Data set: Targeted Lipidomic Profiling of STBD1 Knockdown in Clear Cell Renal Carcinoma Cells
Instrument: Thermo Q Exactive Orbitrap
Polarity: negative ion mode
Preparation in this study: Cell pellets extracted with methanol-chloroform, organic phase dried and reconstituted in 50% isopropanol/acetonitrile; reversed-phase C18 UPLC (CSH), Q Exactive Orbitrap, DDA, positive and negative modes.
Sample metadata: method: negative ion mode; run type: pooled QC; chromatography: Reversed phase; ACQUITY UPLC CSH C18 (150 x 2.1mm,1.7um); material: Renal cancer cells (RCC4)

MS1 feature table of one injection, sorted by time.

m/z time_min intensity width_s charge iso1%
782.496 8.37 1.5e5 10 1 47
783.588 8.37 6.7e4 6 - -
1323.220 8.37 6.6e4 10 - -
491.359 8.37 3.0e4 10 - -
962.534 8.40 8.7e4 7 - -
836.501 8.40 5.9e4 10 - -
239.949 8.40 4.7e4 11 - -
201.076 8.40 4.3e4 11 - -
243.160 8.43 6.2e4 11 - -
849.550 8.43 5.7e4 8 - -
856.512 8.45 1.8e5 10 1 60
815.506 8.45 1.6e5 13 1 36
924.458 8.45 8.5e4 6 - -
988.550 8.45 5.5e4 11 - -
233.103 8.45 3.3e4 21 - -
873.550 8.48 1.7e5 8 - -
662.477 8.48 1.6e5 8 - -
619.506 8.48 1.0e5 6 - -
283.170 8.48 4.1e4 28 - -
780.482 8.51 1.4e5 5 - -
843.480 8.51 1.4e5 5 - -
534.490 8.51 1.3e5 6 - -
814.500 8.51 1.2e5 11 - -
951.233 8.51 1.2e5 8 - -
788.588 8.51 8.4e4 5 - -
261.134 8.51 6.9e4 31 - -
772.557 8.51 6.8e4 6 - -
840.574 8.51 5.8e4 13 - -
310.931 8.51 3.8e4 29 - -
236.105 8.53 1.6e5 64 - -
824.544 8.53 1.1e5 15 - -
257.176 8.53 5.2e4 31 - -
299.259 8.53 4.4e4 29 - -
1507.142 8.56 6.8e4 6 - -
792.531 8.59 1.7e5 13 1 60
1006.523 8.59 1.5e5 13 1 44
860.517 8.59 9.9e4 8 - -
1074.510 8.59 5.5e4 13 - -
367.264 8.59 4.9e4 10 - -
742.540 8.61 1.2e5 18 1 54
